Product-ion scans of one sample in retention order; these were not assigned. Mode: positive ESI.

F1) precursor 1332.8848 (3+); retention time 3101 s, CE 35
strong (>30%): 1959.536 1980.020 1992.731 1994.948 1997.807 1999.747
medium (5-30%): 1879.806 1880.828 1903.454 1908.819 1915.930 1924.762 1938.964 1945.189 1956.418 1977.785 1982.884 1984.292

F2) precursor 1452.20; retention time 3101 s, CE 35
strong (>30%): 849.700 854.564 1062.602 1239.575 1386.536 1407.878
medium (5-30%): 783.966 826.024 956.753 1178.510 1207.744 1226.653 1394.339 1417.476

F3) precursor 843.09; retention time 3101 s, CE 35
strong (>30%): 769.389 789.480 790.724
medium (5-30%): 229.997 375.130 398.712 508.864 511.103 656.379 693.610 727.608 774.187 793.041 795.380 810.678 815.551 825.131 834.838

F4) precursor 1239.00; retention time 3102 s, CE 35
strong (>30%): 574.169 1157.124
medium (5-30%): 384.827 571.799 1066.234

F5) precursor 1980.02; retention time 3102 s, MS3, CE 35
strong (>30%): 1892.079 1926.721 1948.567 1949.795 1968.829 1972.179
medium (5-30%): 1875.016 1895.829 1896.705 1908.030 1912.284 1927.865 1935.552 1954.332 1957.402 1960.530 1962.847 1976.480

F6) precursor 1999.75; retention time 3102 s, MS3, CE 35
strong (>30%): 1906.835 1953.368 1963.429 1974.219 1979.810 1992.795 1993.673 1997.260
medium (5-30%): 1847.123 1877.081 1881.719 1911.817 1916.164 1924.525 1958.037 1967.099 1985.008 1988.559

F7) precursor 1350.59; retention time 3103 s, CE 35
strong (>30%): 680.185 1106.429 1134.807 1271.635 1295.353 1308.398 1335.796
medium (5-30%): 917.737 1026.761 1156.366 1204.792 1222.619 1306.478 1322.372

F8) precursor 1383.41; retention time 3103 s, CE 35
strong (>30%): 597.184 813.340 1317.732 1346.671
medium (5-30%): 636.703 719.272 750.256 890.797 1079.824 1337.384

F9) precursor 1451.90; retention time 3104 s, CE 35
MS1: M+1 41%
strong (>30%): 1005.086 1339.772 1355.252 1396.709 1436.095
medium (5-30%): 983.764 1029.533 1080.496 1156.573 1417.818 1434.942

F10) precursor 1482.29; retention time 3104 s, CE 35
strong (>30%): 1459.169 1460.339 1463.703
medium (5-30%): 666.776 804.296 850.948 1207.960 1373.837 1383.816 1392.498 1400.597 1453.969
weak (<5%): 478.430 1374.683

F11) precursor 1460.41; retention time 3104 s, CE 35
strong (>30%): 1078.495 1243.689 1362.035 1369.996 1437.122
medium (5-30%): 509.613 616.145 651.740 719.390 723.924 1129.284 1410.730 1442.915 1443.597

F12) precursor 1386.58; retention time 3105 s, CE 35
strong (>30%): 936.427 1361.009
medium (5-30%): 708.720 856.742 1215.776 1231.234 1314.820 1368.196

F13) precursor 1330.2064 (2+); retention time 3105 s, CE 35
strong (>30%): 1872.947 1910.790 1921.338 1940.236 1942.083 1943.542 1944.760 1985.594 1990.506 1991.848 1995.332
medium (5-30%): 1915.114 1918.338 1937.319 1950.818 1965.435 1969.702 1984.250

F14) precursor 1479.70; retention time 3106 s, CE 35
strong (>30%): 1420.258 1443.018 1451.828
medium (5-30%): 583.083 731.968 1087.252 1121.522 1207.550 1393.700 1437.177 1446.791 1450.332 1460.901
weak (<5%): 647.786 879.662 1120.126 1255.791

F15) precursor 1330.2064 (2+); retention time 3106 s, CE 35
strong (>30%): 1916.315 1959.025 1974.137 1976.655 1977.660 1999.809
medium (5-30%): 1780.545 1901.467 1903.535 1935.895 1941.705 1944.831 1945.849 1949.421 1962.437 1985.451 1993.633 1995.012

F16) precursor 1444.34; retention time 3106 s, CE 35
strong (>30%): 495.161 582.293 954.381 1184.600 1281.270 1329.955 1399.754 1416.796
medium (5-30%): 540.073

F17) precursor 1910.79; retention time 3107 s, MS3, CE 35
strong (>30%): 1828.932 1893.497 1909.028
medium (5-30%): 1617.421 1753.034 1771.410 1801.282 1843.647 1849.463 1853.779 1857.204 1877.794 1886.250 1892.612 1898.445
weak (<5%): 1542.606 1813.899 1891.277

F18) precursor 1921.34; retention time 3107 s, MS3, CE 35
strong (>30%): 1769.835 1847.274 1850.194 1884.148 1916.553
medium (5-30%): 1591.519 1766.181 1816.210 1874.609 1887.950 1897.293 1910.427 1912.853
weak (<5%): 1168.933 1875.531 1882.968 1891.453 1904.873

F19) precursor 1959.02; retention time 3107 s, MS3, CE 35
strong (>30%): 1885.713 1919.196
medium (5-30%): 1784.919 1814.623 1864.218 1875.977 1880.870 1882.458 1888.059 1911.278 1913.376 1925.116 1929.065 1936.284 1939.649 1946.688 1954.351 1957.179

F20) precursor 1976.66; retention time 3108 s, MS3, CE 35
strong (>30%): 1883.963 1934.636 1957.531
medium (5-30%): 1305.752 1860.379 1864.654 1886.817 1902.715 1918.205 1919.333 1921.135 1951.117 1954.633 1964.496 1966.485 1971.375
weak (<5%): 1776.888 1901.722

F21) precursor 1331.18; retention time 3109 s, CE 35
strong (>30%): 797.569 1013.801 1192.282 1232.316 1290.520 1305.688
medium (5-30%): 468.274 735.041 1253.485 1312.554

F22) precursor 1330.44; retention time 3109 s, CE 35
strong (>30%): 1151.919 1173.134 1280.864 1301.343 1311.639

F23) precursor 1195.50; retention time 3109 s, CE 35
strong (>30%): 323.223 1056.247 1167.479 1178.139
medium (5-30%): 1158.863

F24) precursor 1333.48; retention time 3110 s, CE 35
strong (>30%): 1106.631 1278.894 1296.853

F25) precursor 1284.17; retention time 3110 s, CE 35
strong (>30%): 797.430 996.464 1269.720
medium (5-30%): 960.746

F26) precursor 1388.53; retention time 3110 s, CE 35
strong (>30%): 663.091 815.628 1289.506 1361.022

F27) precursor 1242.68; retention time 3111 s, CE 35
strong (>30%): 934.123 1139.644 1188.571 1209.982 1227.535
medium (5-30%): 539.094 615.507 625.645 648.056 757.510 807.327 847.343 882.536 1001.774 1055.490 1127.526 1164.938 1214.686

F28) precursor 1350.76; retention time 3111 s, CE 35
strong (>30%): 860.016 948.985 1159.674 1206.336 1257.070 1288.791 1310.138 1313.411 1332.633
medium (5-30%): 474.170 1236.649

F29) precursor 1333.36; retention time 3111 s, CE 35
strong (>30%): 482.187 1116.763 1218.700
medium (5-30%): 530.930 1233.837

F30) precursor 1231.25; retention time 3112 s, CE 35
strong (>30%): 678.055 1103.569 1136.946 1143.083 1144.025 1181.050 1198.891 1201.154 1202.873 1212.629 1213.371 1219.236
medium (5-30%): 936.500 1031.009 1139.570 1173.704 1174.578 1186.574

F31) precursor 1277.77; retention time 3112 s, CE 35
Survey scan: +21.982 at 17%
strong (>30%): 927.159 1130.207
medium (5-30%): 409.960 483.278 537.149 567.344 599.550 678.923 761.687 902.762 924.594 1034.308 1037.727 1095.147 1194.856 1207.740
weak (<5%): 719.909

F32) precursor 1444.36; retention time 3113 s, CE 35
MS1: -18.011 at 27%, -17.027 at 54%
strong (>30%): 402.409 883.702 1400.867 1424.301
medium (5-30%): 455.200 693.906 938.796 1000.046 1053.715 1409.257

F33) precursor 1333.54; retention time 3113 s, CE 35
strong (>30%): 444.843 744.465 1074.262 1094.376
medium (5-30%): 619.252 721.220 772.268

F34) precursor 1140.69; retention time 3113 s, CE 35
strong (>30%): 506.208 722.911 740.437 999.080 1122.877
medium (5-30%): 315.864 668.691 735.448 823.237 956.067 1076.440 1100.185 1123.937 1128.138

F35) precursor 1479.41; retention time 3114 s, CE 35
strong (>30%): 1151.861 1416.591 1448.021 1463.065
medium (5-30%): 509.062 837.773 997.362 1003.411 1047.795 1191.770 1266.799 1278.333 1279.905 1294.267 1308.490 1368.251 1430.532 1460.868

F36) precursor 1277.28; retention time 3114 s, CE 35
strong (>30%): 910.875 1249.664

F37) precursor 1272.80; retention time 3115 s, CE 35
strong (>30%): 556.612 1129.424 1179.075 1216.144 1245.990 1249.082

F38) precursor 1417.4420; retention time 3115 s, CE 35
strong (>30%): 1054.836 1350.166 1353.181 1400.863
medium (5-30%): 764.925 1071.813 1306.696 1315.969 1318.734 1348.211 1351.374 1361.327 1372.224 1382.522 1385.871 1395.114 1401.788
weak (<5%): 700.912

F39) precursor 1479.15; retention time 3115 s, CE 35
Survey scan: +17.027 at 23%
strong (>30%): 1412.944 1418.838 1449.380
medium (5-30%): 1094.847 1152.728 1235.191 1313.675

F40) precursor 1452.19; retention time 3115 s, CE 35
strong (>30%): 826.881 842.989 982.629 1263.825 1417.846 1425.209 1433.780 1434.757
medium (5-30%): 495.456 888.552 959.633 1033.848 1064.958 1214.463 1275.745 1303.652 1341.402 1369.705

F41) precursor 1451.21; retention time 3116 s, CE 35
strong (>30%): 1261.731 1281.721 1364.442 1418.692 1431.089
medium (5-30%): 535.662 793.196 806.558 1044.946 1063.789 1212.745 1318.576 1336.692 1365.093 1365.771 1375.942 1417.675

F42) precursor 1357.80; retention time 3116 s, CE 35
strong (>30%): 518.913 653.708 1327.904
medium (5-30%): 461.508

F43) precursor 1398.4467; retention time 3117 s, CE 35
strong (>30%): 752.012 1218.660 1336.385
medium (5-30%): 923.979 1270.484 1310.491 1341.657 1353.691

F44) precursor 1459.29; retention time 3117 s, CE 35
strong (>30%): 1277.300 1337.463
medium (5-30%): 592.560 637.002 673.449 974.501 1128.968 1172.499 1237.184 1387.968 1441.880

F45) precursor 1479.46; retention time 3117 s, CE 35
strong (>30%): 1323.029 1378.429 1380.979 1451.051 1459.956 1461.476
medium (5-30%): 558.132 781.629 915.434 949.584 1152.055 1379.724 1443.798 1460.705 1462.891 1463.966

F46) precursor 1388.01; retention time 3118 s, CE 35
strong (>30%): 842.413 877.334 1361.082 1366.145
medium (5-30%): 1227.885 1316.037

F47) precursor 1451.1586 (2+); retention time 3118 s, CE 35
strong (>30%): 1997.686
medium (5-30%): 1841.875 1901.951 1910.943 1933.388 1940.873 1959.067 1999.543
weak (<5%): 1654.517 1851.965 1889.033 1918.850 1922.449 1980.595 1996.305

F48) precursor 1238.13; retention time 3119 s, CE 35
strong (>30%): 534.311 744.173 849.134 1168.591
medium (5-30%): 394.815 901.595 1220.529

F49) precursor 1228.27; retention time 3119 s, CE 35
strong (>30%): 651.500 811.839 893.472 1177.915 1181.066
medium (5-30%): 951.722 974.755 1207.336 1209.297 1210.474

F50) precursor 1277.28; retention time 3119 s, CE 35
strong (>30%): 433.714 658.121 749.702 908.594 1174.684 1189.263 1259.515

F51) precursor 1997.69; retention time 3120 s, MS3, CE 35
strong (>30%): 1833.540 1897.788 1913.472 1917.175 1942.493 1950.893 1954.674 1963.941 1969.215 1971.808 1988.530 1996.129
medium (5-30%): 1687.125 1902.481 1924.069 1930.544 1938.376 1966.994

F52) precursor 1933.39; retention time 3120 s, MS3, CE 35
strong (>30%): 1928.574 1929.791
medium (5-30%): 1840.181 1862.654 1866.470 1875.613 1879.344 1893.583 1903.226 1919.403 1926.037
weak (<5%): 1722.157 1758.191 1797.779 1819.749 1836.715 1844.240 1914.917

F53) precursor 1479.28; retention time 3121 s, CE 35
strong (>30%): 617.958 1087.875 1265.631 1313.747 1327.181 1460.591
medium (5-30%): 411.134 789.612 1305.701 1464.972

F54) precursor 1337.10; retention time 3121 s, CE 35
strong (>30%): 1210.069 1248.484 1280.645 1288.247 1312.792
medium (5-30%): 437.978 994.395 1112.725 1279.926 1294.833 1302.471

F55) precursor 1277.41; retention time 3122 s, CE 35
strong (>30%): 961.906 1235.574
medium (5-30%): 605.928 687.838 823.159 973.335 1171.291
weak (<5%): 823.913 936.150

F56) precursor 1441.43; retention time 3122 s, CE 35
strong (>30%): 505.105 822.637 1140.584 1156.898 1178.443 1255.181 1256.102 1300.618 1334.744 1338.904 1347.462 1353.977 1391.868 1392.511 1404.261 1422.256
medium (5-30%): 1214.258 1296.275

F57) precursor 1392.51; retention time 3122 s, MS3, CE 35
strong (>30%): 601.600 1197.544
medium (5-30%): 819.800

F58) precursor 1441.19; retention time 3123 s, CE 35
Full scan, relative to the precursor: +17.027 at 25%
strong (>30%): 1246.537 1255.928 1325.567 1335.076 1354.260 1355.155 1365.165 1371.605 1375.622 1382.432 1391.887 1412.122
medium (5-30%): 452.263 1007.202 1153.364 1174.554 1343.433 1391.181

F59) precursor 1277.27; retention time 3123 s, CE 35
strong (>30%): 909.135 970.262 1025.470 1082.763 1149.922 1154.420 1189.557 1225.703 1232.919 1246.773
medium (5-30%): 564.020 903.621 939.815 958.686 1015.289 1032.320 1175.755 1196.014

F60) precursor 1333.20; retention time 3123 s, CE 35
strong (>30%): 715.670 922.339 941.315 1065.782 1311.934
medium (5-30%): 456.140 1140.187 1313.487

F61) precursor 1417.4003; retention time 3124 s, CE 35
strong (>30%): 542.624 1054.053 1175.444 1300.129 1317.172 1381.621 1385.499
medium (5-30%): 484.074 750.496 802.742 1050.528 1071.532 1286.614 1345.010 1354.811 1375.259 1376.636 1399.842

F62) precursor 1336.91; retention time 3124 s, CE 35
strong (>30%): 824.974 1196.669 1311.571
medium (5-30%): 473.914

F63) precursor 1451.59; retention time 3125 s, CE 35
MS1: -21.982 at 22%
strong (>30%): 839.542 1199.710 1357.553 1373.183 1379.692 1394.199 1408.451 1424.714
medium (5-30%): 480.095 647.378 1001.298 1045.646 1178.913 1330.781 1363.426 1392.542 1406.932 1407.556

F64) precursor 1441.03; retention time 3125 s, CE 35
strong (>30%): 623.677 689.038 710.566 712.462 1190.798 1375.431 1418.123
medium (5-30%): 924.289 1191.825 1260.493 1325.020

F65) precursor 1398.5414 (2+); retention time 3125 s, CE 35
strong (>30%): 1982.778 1997.997
medium (5-30%): 1874.352 1896.187 1912.655 1925.819 1941.217 1958.621 1964.534 1965.849 1981.908 1986.843 1994.301 1999.107
weak (<5%): 1931.318 1946.866 1961.631 1978.683

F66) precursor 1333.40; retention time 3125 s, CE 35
strong (>30%): 1273.536 1289.188 1311.990

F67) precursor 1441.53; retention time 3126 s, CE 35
strong (>30%): 963.645 1174.440 1199.357 1256.014 1362.921 1379.460 1382.740 1391.511 1392.380
medium (5-30%): 580.354 1175.356 1206.730 1276.482 1283.409 1325.114 1346.708 1376.089 1393.175

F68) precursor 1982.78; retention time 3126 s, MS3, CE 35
strong (>30%): 1915.241 1923.779 1953.646 1957.049 1964.140 1967.150 1968.315
medium (5-30%): 1643.279 1856.294 1898.249 1916.249 1935.022 1943.188 1956.313 1959.560 1974.699 1977.773 1978.976

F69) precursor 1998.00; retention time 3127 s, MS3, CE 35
strong (>30%): 1992.515
medium (5-30%): 1859.665 1888.004 1902.884 1928.648 1939.261 1948.316 1957.988 1963.078 1971.121 1977.506 1986.657 1988.824 1989.812
weak (<5%): 1944.108 1955.444 1964.253 1980.743

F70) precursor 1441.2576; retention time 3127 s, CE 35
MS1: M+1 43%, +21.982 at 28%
strong (>30%): 1014.033 1174.923 1271.365 1302.559 1307.207 1316.687 1325.274 1326.279 1334.607 1358.716 1391.536
medium (5-30%): 1043.082 1247.176 1255.607 1257.127 1360.540 1409.502 1410.268

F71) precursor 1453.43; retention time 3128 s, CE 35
strong (>30%): 1431.092
medium (5-30%): 937.302 947.985 1080.561 1139.234 1241.482 1435.790

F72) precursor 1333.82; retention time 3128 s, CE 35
strong (>30%): 630.406 682.322 717.057 979.475 1049.902 1106.540
medium (5-30%): 452.868 806.731 1009.463 1247.560

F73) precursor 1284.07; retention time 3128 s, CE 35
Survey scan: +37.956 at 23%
strong (>30%): 596.383 856.908 925.349 1196.143 1216.220 1247.804 1267.901 1268.886 1269.778
medium (5-30%): 1149.234 1158.659 1213.203 1265.678 1273.351

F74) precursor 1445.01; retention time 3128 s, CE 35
strong (>30%): 1084.305 1125.594 1338.233 1427.874

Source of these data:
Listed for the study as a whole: food metagenome, blank sample
Acquired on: LTQ-FT (Thermo Fisher Scientific)
Run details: organism: food metagenome; food: Bread
Data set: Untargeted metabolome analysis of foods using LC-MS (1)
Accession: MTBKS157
